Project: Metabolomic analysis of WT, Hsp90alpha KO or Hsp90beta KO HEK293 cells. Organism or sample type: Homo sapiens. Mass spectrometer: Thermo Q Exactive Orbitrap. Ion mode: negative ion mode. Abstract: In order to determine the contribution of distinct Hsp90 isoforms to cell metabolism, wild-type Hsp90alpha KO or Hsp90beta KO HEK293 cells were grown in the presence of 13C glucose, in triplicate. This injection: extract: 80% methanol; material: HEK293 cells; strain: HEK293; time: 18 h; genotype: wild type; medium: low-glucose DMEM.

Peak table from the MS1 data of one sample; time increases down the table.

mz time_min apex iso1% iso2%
344.073 8.88 2.3e5 - -
218.006 8.88 1.4e5 - -
187.010 8.88 4.5e4 - -
264.161 8.88 4.0e4 - -
502.062 8.88 3.6e4 - -
304.090 8.88 3.2e4 - -
98.967 8.88 3.1e4 - -
468.041 8.88 2.8e4 - -
258.080 8.90 8.8e4 - -
127.001 8.92 2.5e5 - -
132.067 8.92 3.0e4 - -
236.992 8.92 2.9e4 - -
174.992 8.94 2.4e5 - -
283.029 8.94 1.9e5 17 17
168.078 8.94 1.3e5 - -
359.015 8.94 6.2e4 - -
215.067 8.94 3.8e4 - -
360.093 8.94 3.7e4 - -
141.023 8.94 3.6e4 - -
189.041 8.96 1.3e5 - -
256.996 8.96 6.3e4 - -
338.998 8.96 4.0e4 - -
334.145 8.96 3.7e4 - -
157.014 8.96 3.4e4 - -
150.023 8.96 3.0e4 - -
334.088 8.96 2.8e4 - -
102.056 8.99 2.3e5 - -
252.085 8.99 5.1e4 - -
194.956 8.99 4.8e4 - -
201.088 8.99 4.1e4 - -
158.910 8.99 4.0e4 - -
397.029 8.99 3.9e4 - -
193.013 8.99 3.2e4 - -
158.034 8.99 3.0e4 - -
173.093 9.01 2.1e5 - -
186.114 9.01 2.0e5 - -
192.959 9.01 1.4e5 - -
202.987 9.01 9.6e4 - -
214.996 9.01 7.9e4 - -
233.078 9.01 7.1e4 - -
114.031 9.01 6.6e4 - -
374.992 9.01 6.0e4 - -
313.114 9.01 4.8e4 - -
315.026 9.01 4.5e4 - -
140.010 9.01 4.4e4 - -
138.056 9.01 3.3e4 - -
456.995 9.01 2.8e4 - -
155.046 9.03 2.8e5 8 -
239.040 9.03 2.8e5 - -
381.009 9.03 1.6e5 - -
225.066 9.03 1.0e5 - -
246.981 9.03 8.0e4 - -
220.996 9.03 6.0e4 - -
97.004 9.03 4.3e4 - -
255.096 9.03 4.3e4 - -
346.044 9.03 3.5e4 - -
296.998 9.03 3.5e4 - -
242.014 9.03 3.3e4 - -
222.065 9.03 3.0e4 - -
312.107 9.03 2.9e4 - -
328.125 9.05 2.0e5 13 -
321.043 9.05 1.1e5 - -
145.062 9.05 1.1e5 - -
186.089 9.05 8.0e4 - -
310.114 9.05 7.1e4 - -
250.087 9.05 6.8e4 - -
132.982 9.05 6.3e4 - -
143.021 9.05 5.2e4 - -
176.981 9.05 4.6e4 - -
166.994 9.05 3.2e4 - -
301.981 9.05 3.0e4 - -
284.991 9.05 2.9e4 - -
253.093 9.07 5.5e4 - -
247.113 9.07 4.9e4 - -
376.119 9.07 4.4e4 - -
149.036 9.07 3.1e4 - -
356.965 9.07 3.1e4 - -
305.023 9.09 1.5e5 - -
274.962 9.09 6.5e4 - -
219.051 9.09 4.5e4 - -
141.012 9.09 3.9e4 - -
149.061 9.09 3.3e4 - -
339.115 9.09 3.2e4 - -
195.044 9.11 2.5e5 - -
192.034 9.11 1.6e5 - -
362.146 9.11 6.9e4 - -
277.047 9.11 6.0e4 - -
463.013 9.11 5.2e4 - -
246.110 9.11 5.0e4 - -
184.092 9.11 3.6e4 - -
323.096 9.14 2.4e5 - -
173.057 9.14 9.6e4 - -
227.077 9.14 9.1e4 - -
365.032 9.14 6.9e4 - -
345.078 9.14 6.8e4 - -
279.049 9.14 6.5e4 - -
263.013 9.14 6.5e4 - -
339.061 9.14 5.9e4 - -
263.062 9.14 5.5e4 - -
274.037 9.14 4.0e4 - -
280.979 9.14 3.9e4 - -
996.931 9.14 3.4e4 - -
399.082 9.14 3.4e4 - -
148.040 9.14 3.1e4 - -
421.064 9.14 2.8e4 - -
157.025 9.16 3.2e5 10 -
405.098 9.16 8.4e4 - -
163.061 9.16 8.1e4 - -
377.123 9.16 7.9e4 - -
323.083 9.16 7.1e4 - -
339.104 9.16 6.9e4 - -
374.113 9.16 5.8e4 - -
547.122 9.16 5.6e4 - -
352.105 9.16 4.4e4 - -
565.196 9.16 3.9e4 - -
447.035 9.16 2.9e4 - -
244.113 9.18 3.6e5 - -
371.136 9.18 6.2e4 - -
205.083 9.18 6.0e4 - -
219.978 9.18 5.3e4 - -
181.079 9.18 5.2e4 - -
300.009 9.18 4.4e4 - -
181.083 9.18 3.4e4 - -
238.093 9.20 1.7e5 - -
386.125 9.20 1.0e5 - -
387.128 9.20 6.6e4 - -
220.083 9.20 5.8e4 - -
387.026 9.20 4.8e4 - -
345.016 9.20 3.1e4 - -
324.099 9.20 2.9e4 - -
328.984 9.20 2.7e4 - -
388.131 9.22 3.1e5 21 -
465.118 9.22 2.0e5 25 -
99.006 9.22 1.5e5 - -
441.073 9.22 7.2e4 - -
419.091 9.22 6.2e4 - -
470.135 9.22 4.9e4 - -
204.971 9.22 4.7e4 - -
166.054 9.22 4.2e4 - -
446.110 9.22 4.1e4 - -
468.092 9.22 3.4e4 - -
119.039 9.26 4.8e4 - -
153.019 9.26 3.6e4 - -
204.031 9.26 3.2e4 - -
149.995 9.26 2.9e4 - -
346.118 9.28 2.4e5 13 -
175.072 9.28 1.9e5 - -
181.010 9.28 1.0e5 - -
134.895 9.28 5.7e4 - -
119.030 9.28 4.7e4 - -
178.978 9.28 3.3e4 - -
141.067 9.28 2.8e4 - -
143.991 9.31 1.3e5 - -
152.996 9.31 1.0e5 - -
306.050 9.31 5.6e4 - -
206.067 9.31 5.3e4 - -
369.099 9.31 4.6e4 - -
141.011 9.31 4.4e4 - -
135.945 9.31 3.7e4 - -
388.053 9.31 3.6e4 - -
322.028 9.33 1.2e5 - -
268.024 9.33 3.2e4 - -
133.041 9.33 3.1e4 - -
178.973 9.35 1.0e5 - -
404.031 9.35 7.5e4 - -
351.067 9.35 4.1e4 - -
283.998 9.35 3.9e4 - -
304.000 9.35 3.5e4 - -
227.104 9.35 2.9e4 - -
328.045 9.37 1.6e5 - -
221.997 9.37 1.4e5 - -
118.970 9.37 9.3e4 - -
249.016 9.37 8.2e4 - -
252.066 9.37 7.0e4 - -
194.906 9.37 5.0e4 - -
223.994 9.37 4.7e4 - -
100.040 9.37 4.0e4 - -
486.034 9.37 3.7e4 - -
260.976 9.37 3.3e4 - -
350.122 9.39 3.6e5 6 -
116.973 9.39 2.9e5 - -
143.024 9.39 9.0e4 - -
259.130 9.39 7.4e4 - -
232.094 9.39 7.0e4 - -
198.975 9.39 7.0e4 - -
410.048 9.39 4.3e4 - -
409.104 9.39 4.3e4 - -
174.037 9.39 3.2e4 - -
92.928 9.39 3.0e4 - -
101.036 9.39 3.0e4 - -
238.994 9.39 2.9e4 - -
142.020 9.41 2.6e5 - -
344.102 9.41 1.9e5 - -
327.100 9.41 1.6e5 - -
156.991 9.41 1.5e5 - -
267.079 9.41 1.3e5 - -
321.080 9.41 6.8e4 - -
156.027 9.41 5.6e4 - -
117.929 9.41 5.4e4 - -
158.910 9.41 5.2e4 - -
205.051 9.41 5.1e4 - -
220.050 9.43 2.9e5 - -
216.036 9.43 1.4e5 - -
283.053 9.43 9.1e4 - -
261.059 9.43 4.9e4 - -
277.033 9.43 3.6e4 - -
327.088 9.43 3.5e4 - -
247.068 9.43 3.3e4 - -
154.928 9.43 3.1e4 - -
240.081 9.45 4.0e4 - -
371.160 9.45 3.9e4 - -
365.139 9.45 3.5e4 - -
148.052 9.45 3.5e4 - -
117.038 9.45 3.5e4 - -
138.056 9.45 3.3e4 - -
88.988 9.45 2.8e4 - -
242.052 9.48 2.4e5 - -
370.054 9.48 9.1e4 - -
234.047 9.48 8.0e4 - -
376.071 9.48 5.9e4 - -
270.024 9.48 5.0e4 - -
398.120 9.48 4.3e4 - -
225.054 9.48 3.3e4 - -
100.031 9.48 2.8e4 - -
294.069 9.50 2.5e5 - -
74.024 9.50 2.4e5 - -
288.052 9.50 2.3e5 - -
317.090 9.50 1.3e5 - -
71.014 9.50 1.3e5 - -
305.096 9.50 5.9e4 - -
119.040 9.50 4.6e4 - -
269.249 9.50 3.2e4 - -
211.084 9.52 2.5e5 - -
215.040 9.52 2.4e5 - -
365.116 9.52 1.9e5 - -
136.052 9.52 1.8e5 - -
152.044 9.52 1.7e5 - -
190.018 9.52 1.5e5 - -
211.040 9.52 1.4e5 - -
180.060 9.52 1.3e5 - -
250.021 9.52 1.2e5 - -
228.039 9.52 8.7e4 - -
312.141 9.52 8.2e4 - -
272.074 9.52 5.7e4 - -
292.072 9.52 5.6e4 - -
319.127 9.52 5.0e4 - -
198.049 9.52 4.6e4 - -
441.103 9.52 4.3e4 - -
469.168 9.52 4.0e4 - -
119.031 9.52 3.9e4 - -
319.091 9.52 3.5e4 - -
187.098 9.54 1.8e5 - -
242.080 9.54 1.7e5 - -
245.043 9.54 1.4e5 - -
408.162 9.54 1.2e5 - -
226.058 9.54 1.1e5 - -
359.100 9.54 1.1e5 - -
283.102 9.54 1.0e5 - -
341.072 9.54 8.5e4 - -
589.219 9.54 6.3e4 - -
373.125 9.54 5.8e4 - -
314.119 9.54 5.8e4 - -
203.104 9.54 5.6e4 - -
343.122 9.54 5.1e4 - -
253.217 9.54 3.5e4 - -
472.142 9.54 3.3e4 - -
291.103 9.54 3.1e4 - -
177.031 9.54 3.1e4 - -
94.981 9.54 2.9e4 - -
105.019 9.56 3.6e5 - -
436.165 9.56 3.3e5 16 -
312.131 9.56 8.6e4 - -
567.239 9.56 6.3e4 - -
414.170 9.56 6.0e4 - -
217.119 9.56 4.5e4 - -
540.217 9.56 4.4e4 - -
289.086 9.56 3.5e4 - -
390.175 9.56 3.4e4 - -
583.201 9.56 3.4e4 - -
200.174 9.56 3.3e4 - -
581.231 9.56 3.3e4 - -
299.088 9.58 1.2e5 - -
428.215 9.58 6.3e4 - -
315.131 9.58 6.1e4 - -
108.029 9.58 5.8e4 - -
649.309 9.58 4.6e4 - -
302.101 9.58 4.0e4 - -
119.025 9.58 3.5e4 - -
127.051 9.60 3.4e5 - -
545.253 9.60 1.7e5 25 -
315.143 9.60 1.3e5 - -
430.148 9.60 1.1e5 - -
152.035 9.60 8.3e4 - -
189.088 9.60 3.3e4 - -
238.050 9.60 3.2e4 - -
676.331 9.62 1.7e5 21 -
168.036 9.62 8.9e4 - -
807.406 9.62 6.4e4 - -
299.105 9.62 5.5e4 - -
698.313 9.62 5.1e4 - -
284.110 9.62 5.0e4 - -
163.015 9.62 4.6e4 - -
125.044 9.62 3.2e4 - -
140.024 9.62 3.0e4 - -
262.129 9.62 3.0e4 - -
654.346 9.64 3.1e5 27 -
131.059 9.64 2.0e5 - -
785.423 9.64 1.9e5 41 -
523.271 9.64 1.7e5 - -
212.024 9.64 1.2e5 - -
379.146 9.64 6.7e4 - -
139.017 9.64 5.2e4 - -
139.985 9.64 3.6e4 - -
112.052 9.66 3.5e5 - -
362.103 9.66 7.4e4 - -
414.183 9.66 5.5e4 - -
155.035 9.66 4.1e4 - -
169.051 9.66 3.1e4 - -
166.039 9.68 2.9e5 - -
146.025 9.68 1.8e5 - -
161.057 9.68 1.5e5 - -
311.129 9.68 1.2e5 - -
916.499 9.68 9.0e4 30 -
90.045 9.68 5.4e4 - -
133.014 9.68 4.8e4 - -
144.111 9.68 4.5e4 - -
150.020 9.68 4.4e4 - -
258.052 9.68 3.2e4 - -
313.135 9.68 3.1e4 - -
690.326 9.70 8.9e4 22 34
89.037 9.70 4.7e4 - -
107.630 9.70 4.3e4 - -
328.125 9.70 4.2e4 - -
284.098 9.70 3.5e4 - -
300.130 9.72 3.2e5 12 -
317.130 9.72 1.6e5 - -
559.250 9.72 8.0e4 - -
311.110 9.72 7.3e4 - -
664.316 9.72 7.0e4 - -
188.068 9.72 6.2e4 - -
213.026 9.72 4.8e4 - -
349.143 9.72 4.5e4 - -
450.160 9.72 4.0e4 - -
153.019 9.72 3.7e4 - -
111.045 9.72 2.8e4 - -
297.108 9.74 2.2e5 - -
121.039 9.74 7.9e4 - -
678.348 9.74 5.8e4 - -
773.411 9.74 5.2e4 - -
402.159 9.74 4.1e4 - -
171.041 9.74 3.9e4 - -
166.497 9.74 3.7e4 - -
172.143 9.74 3.7e4 - -
380.190 9.76 2.6e5 14 -
154.055 9.76 1.4e5 - -
424.154 9.76 1.4e5 - -
418.137 9.76 8.5e4 - -
642.334 9.76 8.4e4 - -
150.002 9.76 6.9e4 - -
390.148 9.76 6.9e4 - -
222.077 9.76 6.2e4 - -
533.241 9.76 6.2e4 - -
347.088 9.76 4.9e4 - -
479.209 9.76 4.9e4 - -
185.083 9.76 4.4e4 - -
101.036 9.76 4.1e4 - -
177.092 9.76 4.0e4 - -
134.036 9.76 3.7e4 - -
194.989 9.76 3.6e4 - -
348.140 9.78 3.6e5 - -
342.120 9.78 1.5e5 - -
90.019 9.78 1.2e5 - -
239.040 9.78 1.2e5 - -
162.041 9.78 1.2e5 - -
110.036 9.78 8.9e4 - -
416.201 9.78 8.7e4 - -
166.062 9.78 7.7e4 - -
162.077 9.78 6.7e4 - -
187.080 9.78 6.5e4 - -
155.091 9.78 6.0e4 - -
290.088 9.78 5.8e4 - -
375.154 9.78 5.4e4 - -
192.078 9.78 4.9e4 - -
153.056 9.78 4.4e4 - -
309.132 9.80 3.7e5 - -
232.065 9.80 3.3e5 - -
143.035 9.80 3.1e5 - -
202.083 9.80 2.2e5 - -
154.069 9.80 1.9e5 - -
237.109 9.80 1.5e5 - -
406.126 9.80 1.1e5 - -
285.132 9.80 9.1e4 - -
165.051 9.80 7.6e4 - -
261.067 9.80 7.6e4 - -
830.656 9.80 5.3e4 - -
272.099 9.80 3.5e4 - -
76.035 9.80 2.9e4 - -
75.271 9.80 2.8e4 - -
119.048 9.82 3.7e5 - -
93.335 9.82 1.2e5 - -
